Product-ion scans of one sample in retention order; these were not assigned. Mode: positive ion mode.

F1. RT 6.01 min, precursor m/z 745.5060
M/Z, norm. int.
275.213, 9
417.136, 11
455.174, 10
508.784, 13
525.599, 9
526.038, 14
530.158, 18
568.377, 20
593.215, 11
608.324, 10
701.115, 11
725.369, 15
736.209, 11
745.516, 999

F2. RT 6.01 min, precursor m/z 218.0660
M/Z, norm. int.
68.966, 428
93.064, 542
107.083, 385
118.925, 970
119.010, 999
119.083, 442
122.077, 428
128.072, 628
130.984, 842
131.089, 599
148.114, 842
162.095, 699
201.048, 756
203.071, 713

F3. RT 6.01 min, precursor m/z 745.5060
M/Z, norm. int.
217.147, 17
268.085, 34
453.351, 12
585.020, 17
594.623, 12
618.079, 13
623.033, 14
666.874, 17
667.482, 25
711.373, 28
713.823, 18
725.384, 13
730.991, 15
745.516, 999

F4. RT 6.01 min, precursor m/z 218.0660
M/Z, norm. int.
91.064, 548
131.086, 212
133.105, 451
135.932, 433
141.013, 999
143.093, 309
145.935, 256
148.082, 433
160.115, 230
162.125, 212
173.094, 212
189.076, 530
203.073, 247
204.065, 407

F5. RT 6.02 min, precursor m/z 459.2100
M/Z, norm. int.
82.982, 343
136.040, 628
302.150, 300
315.185, 357
319.133, 314
335.817, 343
377.977, 343
395.234, 371
401.131, 343
401.219, 457
412.418, 999
418.208, 314
430.801, 471
442.101, 343

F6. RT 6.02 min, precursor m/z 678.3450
M/Z, norm. int.
261.122, 566
269.064, 366
343.158, 388
349.145, 477
351.228, 477
370.074, 311
410.665, 477
487.283, 333
589.449, 300
600.769, 999
612.463, 300
614.467, 488
626.955, 311
644.790, 322

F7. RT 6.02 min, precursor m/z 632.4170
M/Z, norm. int.
169.108, 937
232.083, 375
245.122, 515
291.161, 343
354.131, 390
367.191, 468
393.168, 375
470.271, 375
479.148, 765
482.225, 515
524.057, 375
550.765, 999
578.227, 421
587.172, 406

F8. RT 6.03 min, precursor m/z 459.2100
M/Z, norm. int.
114.096, 999
163.034, 415
187.927, 338
211.061, 323
266.184, 415
296.083, 323
334.235, 369
336.929, 430
347.091, 415
371.281, 323
378.099, 553
413.122, 815
419.009, 461
441.204, 400

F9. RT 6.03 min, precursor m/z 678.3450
M/Z, norm. int.
213.123, 743
367.206, 641
417.242, 743
503.314, 795
506.910, 615
517.264, 666
547.876, 743
550.914, 666
588.357, 641
594.338, 615
597.987, 589
619.039, 641
645.962, 999
670.419, 820

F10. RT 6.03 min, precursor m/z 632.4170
M/Z, norm. int.
114.089, 314
207.025, 256
219.020, 244
288.152, 999
324.994, 244
374.975, 395
401.184, 279
410.671, 348
449.100, 348
455.245, 256
503.136, 256
575.337, 650
576.410, 383
588.016, 290

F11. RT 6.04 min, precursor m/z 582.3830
M/Z, norm. int.
180.079, 673
197.164, 530
222.931, 979
270.133, 815
279.117, 754
340.106, 591
354.176, 551
368.297, 999
421.361, 775
450.130, 693
500.986, 571
519.341, 551
537.105, 652
564.175, 734

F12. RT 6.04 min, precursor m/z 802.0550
M/Z, norm. int.
145.050, 19
298.194, 21
500.752, 37
504.275, 21
565.165, 38
638.935, 28
663.624, 25
721.263, 24
738.523, 36
739.774, 29
785.093, 19
789.133, 21
793.292, 27
802.057, 999

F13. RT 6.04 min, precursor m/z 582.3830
M/Z, norm. int.
144.060, 183
172.138, 550
268.218, 164
282.135, 170
316.686, 190
402.007, 151
463.148, 360
470.227, 269
481.234, 282
514.785, 197
525.351, 341
536.190, 177
537.125, 190
582.375, 999

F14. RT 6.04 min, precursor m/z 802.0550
M/Z, norm. int.
468.812, 29
495.323, 27
551.889, 32
582.900, 23
596.403, 31
620.320, 22
647.688, 26
667.206, 28
703.931, 55
718.293, 21
738.041, 25
765.083, 29
766.291, 33
802.056, 999

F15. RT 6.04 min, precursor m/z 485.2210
M/Z, norm. int.
133.087, 502
241.110, 519
247.115, 606
253.105, 572
277.895, 606
338.205, 554
367.068, 658
371.208, 710
400.043, 519
404.043, 727
404.101, 519
423.137, 606
423.241, 572
485.223, 999

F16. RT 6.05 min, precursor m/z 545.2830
M/Z, norm. int.
187.143, 693
224.103, 530
263.090, 550
283.119, 999
341.117, 938
397.295, 795
460.177, 958
463.963, 673
472.301, 632
483.254, 530
510.081, 550
528.283, 795
531.267, 918
536.774, 530

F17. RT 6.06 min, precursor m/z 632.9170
M/Z, norm. int.
121.070, 978
131.072, 531
221.132, 574
416.091, 574
422.654, 701
443.336, 765
444.847, 999
500.796, 956
505.384, 850
555.345, 552
566.427, 935
570.346, 659
582.926, 510
602.234, 722

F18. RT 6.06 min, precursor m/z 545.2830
M/Z, norm. int.
72.087, 650
101.058, 571
155.011, 729
155.124, 476
268.717, 746
296.057, 698
322.140, 476
340.264, 587
377.768, 682
388.213, 523
497.225, 603
498.001, 539
505.782, 824
508.283, 999

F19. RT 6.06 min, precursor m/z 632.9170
M/Z, norm. int.
255.081, 36
359.118, 37
372.257, 51
381.288, 36
430.018, 73
442.756, 59
478.123, 46
480.080, 39
568.906, 36
574.171, 44
587.989, 39
593.286, 56
612.072, 54
632.923, 999

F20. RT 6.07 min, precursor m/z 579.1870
M/Z, norm. int.
83.052, 759
114.089, 899
237.089, 879
253.068, 659
266.220, 919
347.255, 759
391.674, 779
411.066, 599
473.387, 699
480.189, 759
493.210, 599
519.221, 559
530.076, 999
533.204, 539

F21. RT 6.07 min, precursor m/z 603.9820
M/Z, norm. int.
166.126, 267
174.037, 297
215.042, 267
320.753, 267
333.840, 573
403.188, 326
404.744, 277
447.340, 307
468.936, 297
490.895, 999
538.387, 267
567.403, 415
576.945, 455
582.897, 395

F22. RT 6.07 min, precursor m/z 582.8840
M/Z, norm. int.
165.145, 153
284.211, 66
360.145, 75
374.993, 62
377.114, 112
447.219, 71
448.177, 103
494.831, 69
504.748, 78
508.781, 57
541.858, 100
566.251, 73
570.747, 105
582.891, 999

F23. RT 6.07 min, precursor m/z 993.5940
M/Z, norm. int.
116.038, 366
431.181, 333
552.353, 383
558.963, 549
667.599, 433
774.179, 416
820.809, 683
859.074, 366
860.830, 383
903.545, 333
905.280, 999
915.098, 549
931.296, 383
982.095, 400

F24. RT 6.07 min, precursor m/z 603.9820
M/Z, norm. int.
117.055, 482
119.012, 620
135.074, 482
228.163, 448
299.099, 413
322.198, 585
370.129, 430
384.093, 534
387.196, 792
493.868, 430
514.227, 465
522.398, 413
552.284, 999
583.294, 413

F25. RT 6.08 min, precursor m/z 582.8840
M/Z, norm. int.
114.095, 974
127.040, 706
236.186, 755
289.173, 780
379.148, 804
412.261, 950
436.382, 731
462.816, 853
495.977, 901
497.057, 706
542.143, 780
560.804, 877
565.269, 658
571.377, 999

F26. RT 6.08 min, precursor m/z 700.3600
M/Z, norm. int.
217.054, 424
255.098, 515
418.982, 530
439.265, 424
457.229, 999
490.778, 378
499.167, 394
538.990, 530
551.860, 500
573.296, 394
591.963, 394
596.389, 439
676.919, 424
684.925, 439

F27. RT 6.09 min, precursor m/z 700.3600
M/Z, norm. int.
103.043, 800
187.112, 672
241.088, 909
311.125, 563
315.098, 509
345.100, 454
395.250, 436
413.122, 454
423.260, 563
439.151, 672
453.795, 999
641.260, 927
661.212, 818
677.975, 545

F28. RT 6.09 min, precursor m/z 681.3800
M/Z, norm. int.
133.082, 143
199.166, 263
241.171, 132
370.035, 137
394.129, 181
526.948, 225
574.964, 148
591.060, 132
592.353, 258
602.802, 296
612.336, 165
641.093, 187
672.999, 450
681.375, 999

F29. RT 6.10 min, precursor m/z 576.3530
M/Z, norm. int.
126.971, 541
229.140, 687
238.162, 812
292.068, 666
298.947, 541
299.037, 791
323.258, 812
397.065, 770
417.180, 895
449.264, 624
471.369, 645
515.173, 583
566.859, 562
568.260, 999

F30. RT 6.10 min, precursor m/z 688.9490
M/Z, norm. int.
133.079, 228
179.104, 228
188.101, 210
290.193, 263
341.144, 999
348.996, 342
422.945, 210
426.224, 228
526.020, 272
582.195, 289
591.288, 219
636.872, 219
649.132, 245
652.377, 210

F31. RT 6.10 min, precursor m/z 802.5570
M/Z, norm. int.
177.113, 30
285.121, 65
389.042, 35
436.165, 26
467.869, 27
588.706, 30
614.233, 39
645.917, 41
663.405, 26
730.817, 53
743.158, 32
759.395, 46
775.021, 32
802.556, 999

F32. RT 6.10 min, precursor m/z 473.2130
M/Z, norm. int.
89.059, 555
114.088, 999
133.082, 370
152.042, 462
156.071, 370
227.077, 388
239.141, 444
375.304, 647
384.234, 462
411.173, 425
443.738, 629
446.104, 832
455.308, 666
455.332, 444

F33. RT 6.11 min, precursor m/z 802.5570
M/Z, norm. int.
134.060, 24
210.159, 63
296.096, 37
325.213, 48
468.376, 58
545.041, 30
595.308, 25
595.584, 26
610.159, 30
683.395, 36
718.206, 24
727.004, 25
793.890, 35
802.564, 999

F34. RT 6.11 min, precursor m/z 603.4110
M/Z, norm. int.
89.061, 67
111.052, 64
164.074, 55
243.049, 92
295.186, 60
311.148, 79
381.254, 92
463.101, 72
464.160, 94
465.240, 67
466.091, 60
491.043, 211
590.795, 149
603.418, 999

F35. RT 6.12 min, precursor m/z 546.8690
M/Z, norm. int.
80.952, 474
153.044, 999
164.033, 423
184.186, 406
280.151, 491
306.178, 610
389.815, 846
394.910, 423
395.090, 406
421.028, 491
501.218, 694
506.985, 474
518.758, 694
537.757, 508

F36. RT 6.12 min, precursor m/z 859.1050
M/Z, norm. int.
338.140, 26
535.999, 25
547.181, 25
576.989, 69
674.316, 26
687.907, 31
699.964, 51
762.042, 25
769.323, 42
811.575, 75
814.129, 31
815.315, 64
819.083, 25
859.099, 999

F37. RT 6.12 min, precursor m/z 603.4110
M/Z, norm. int.
99.045, 287
133.090, 266
227.992, 410
240.075, 323
252.165, 388
392.039, 223
414.250, 216
449.300, 345
475.772, 999
512.366, 194
537.251, 201
552.412, 180
558.163, 316
603.402, 568

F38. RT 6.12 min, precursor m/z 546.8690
M/Z, norm. int.
133.085, 509
321.116, 705
326.280, 901
341.251, 744
388.154, 842
399.008, 842
401.176, 764
419.125, 588
420.223, 607
476.979, 588
498.102, 646
501.226, 529
518.721, 999
523.222, 549

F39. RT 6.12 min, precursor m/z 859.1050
M/Z, norm. int.
89.061, 78
178.111, 64
259.157, 154
355.083, 64
580.537, 78
587.705, 86
629.899, 110
698.140, 76
775.595, 66
818.006, 76
850.925, 90
851.957, 64
855.304, 66
859.118, 999

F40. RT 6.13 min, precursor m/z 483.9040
M/Z, norm. int.
114.090, 552
166.118, 986
181.124, 500
261.880, 434
265.225, 500
266.210, 631
284.223, 999
296.754, 486
300.275, 683
333.256, 513
371.299, 434
384.064, 381
390.076, 355
420.141, 591

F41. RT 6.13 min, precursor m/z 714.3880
M/Z, norm. int.
380.947, 13
438.781, 6
457.892, 6
484.048, 7
590.242, 7
604.715, 10
634.907, 6
671.361, 6
693.148, 7
714.397, 999

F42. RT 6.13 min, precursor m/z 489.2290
M/Z, norm. int.
194.159, 267
210.161, 291
252.882, 185
277.105, 230
324.198, 200
349.114, 222
362.253, 193
373.240, 222
374.953, 245
394.828, 356
443.050, 215
452.358, 230
481.194, 282
489.228, 999

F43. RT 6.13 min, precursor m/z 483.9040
M/Z, norm. int.
117.088, 550
166.124, 506
166.132, 363
203.069, 396
239.191, 297
266.206, 999
267.074, 308
285.222, 400
307.155, 363
321.273, 451
356.168, 308
422.320, 495
436.249, 330
444.195, 473

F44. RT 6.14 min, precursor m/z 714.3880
M/Z, norm. int.
223.097, 5
233.066, 11
341.899, 6
429.283, 5
449.704, 7
504.318, 21
522.447, 6
537.082, 10
596.976, 7
601.266, 6
652.672, 6
684.946, 6
698.308, 8
714.398, 999

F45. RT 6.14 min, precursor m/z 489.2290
M/Z, norm. int.
100.113, 749
111.078, 600
133.086, 674
133.099, 625
173.081, 724
216.098, 749
228.159, 600
248.160, 600
298.135, 625
303.215, 674
312.904, 775
421.233, 674
476.888, 999
489.235, 600

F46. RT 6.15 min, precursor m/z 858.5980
M/Z, norm. int.
369.128, 815
437.046, 500
654.826, 631
680.223, 552
714.204, 526
763.183, 841
781.608, 552
805.947, 999
816.108, 473
816.412, 473
822.444, 657
828.866, 815
853.572, 947
856.957, 526

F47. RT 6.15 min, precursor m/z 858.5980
M/Z, norm. int.
231.132, 61
296.088, 48
386.988, 43
413.306, 41
500.935, 41
525.117, 41
569.658, 59
588.917, 333
631.311, 41
668.108, 70
813.181, 77
828.257, 45
836.885, 48
858.609, 999

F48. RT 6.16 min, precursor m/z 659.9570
M/Z, norm. int.
99.044, 951
173.129, 809
201.110, 618
231.182, 594
255.114, 594
325.045, 999
338.144, 547
379.084, 999
468.303, 642
588.807, 809
602.346, 571
635.099, 618
646.419, 571
656.480, 594

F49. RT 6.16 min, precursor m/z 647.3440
M/Z, norm. int.
117.058, 371
133.079, 387
151.117, 403
240.881, 354
281.081, 500
305.170, 354
379.304, 693
440.887, 500
485.256, 677
486.035, 564
580.318, 999
601.344, 387
603.214, 467
618.816, 596

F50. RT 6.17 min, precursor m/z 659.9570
M/Z, norm. int.
173.124, 716
215.023, 432
219.023, 537
307.161, 417
395.238, 775
429.184, 373
531.981, 999
565.783, 492
580.549, 373
606.072, 373
614.216, 373
616.928, 447
636.436, 417
643.380, 522

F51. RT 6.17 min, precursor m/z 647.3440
M/Z, norm. int.
89.064, 671
99.045, 771
146.063, 428
349.214, 543
350.179, 442
408.119, 471
452.157, 428
488.393, 657
509.141, 400
567.814, 385
580.235, 414
625.436, 999
628.439, 385
640.008, 742

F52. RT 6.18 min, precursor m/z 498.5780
M/Z, norm. int.
203.203, 500
269.129, 390
275.120, 765
294.730, 562
295.000, 390
322.148, 531
333.765, 468
335.926, 453
363.421, 765
377.238, 578
381.207, 718
442.256, 531
474.512, 999
479.106, 421

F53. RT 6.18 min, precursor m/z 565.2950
M/Z, norm. int.
90.057, 109
240.107, 119
277.135, 119
296.012, 174
309.100, 174
434.149, 109
463.702, 109
502.201, 149
513.193, 119
522.283, 114
548.445, 169
556.839, 144
557.436, 367
565.302, 999

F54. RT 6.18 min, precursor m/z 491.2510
M/Z, norm. int.
133.094, 398
166.088, 459
195.075, 316
196.179, 326
199.104, 857
210.109, 510
211.119, 316
239.062, 479
393.210, 377
401.963, 347
420.115, 336
423.151, 999
427.294, 336
449.348, 438

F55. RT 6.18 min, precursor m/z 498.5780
M/Z, norm. int.
92.061, 384
136.091, 448
184.942, 346
237.087, 422
259.140, 435
261.161, 435
276.100, 333
336.977, 999
441.171, 359
441.501, 397
443.278, 371
454.204, 474
457.174, 576
482.433, 486

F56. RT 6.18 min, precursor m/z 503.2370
M/Z, norm. int.
178.119, 532
197.033, 596
212.953, 483
216.112, 983
242.128, 548
254.117, 467
307.231, 822
331.094, 483
354.110, 419
359.187, 403
362.102, 435
431.198, 999
437.201, 564
503.235, 660

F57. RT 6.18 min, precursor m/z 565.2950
M/Z, norm. int.
260.080, 349
261.108, 816
294.707, 349
297.214, 349
315.142, 349
330.689, 349
394.804, 399
409.217, 349
416.305, 349
431.294, 466
445.032, 349
472.243, 449
495.439, 999
495.679, 449

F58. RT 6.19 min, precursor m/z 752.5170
M/Z, norm. int.
87.046, 846
251.092, 768
285.065, 974
377.950, 666
460.913, 666
535.259, 718
535.995, 666
573.219, 948
590.266, 871
590.303, 794
623.250, 999
695.416, 718
708.087, 743
724.524, 768

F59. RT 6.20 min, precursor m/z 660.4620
M/Z, norm. int.
179.069, 97
240.113, 68
288.110, 63
355.187, 117
400.865, 63
422.053, 63
422.737, 94
438.199, 68
513.372, 68
615.362, 108
617.748, 128
619.423, 85
645.450, 80
660.465, 999

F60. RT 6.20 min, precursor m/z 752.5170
M/Z, norm. int.
292.970, 512
314.974, 585
427.204, 463
436.433, 926
447.069, 463
460.278, 633
492.916, 487
498.023, 487
540.141, 536
545.812, 487
646.860, 999
653.570, 902
670.239, 585
711.154, 487

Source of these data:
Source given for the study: cover crops
Preparation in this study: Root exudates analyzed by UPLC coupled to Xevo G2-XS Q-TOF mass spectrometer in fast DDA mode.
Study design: Root exudates of about 19 cover crop species were profiled by untapped LC-MS/MS in data-dependent acquisition mode. Each species has about three replicates, alongside pooled QC and blank samples. The design supports comparing exudate profiles between species.
Run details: material: root exudate
Study: CoverCrop RootExudates LCMS/MS DDA
Accession: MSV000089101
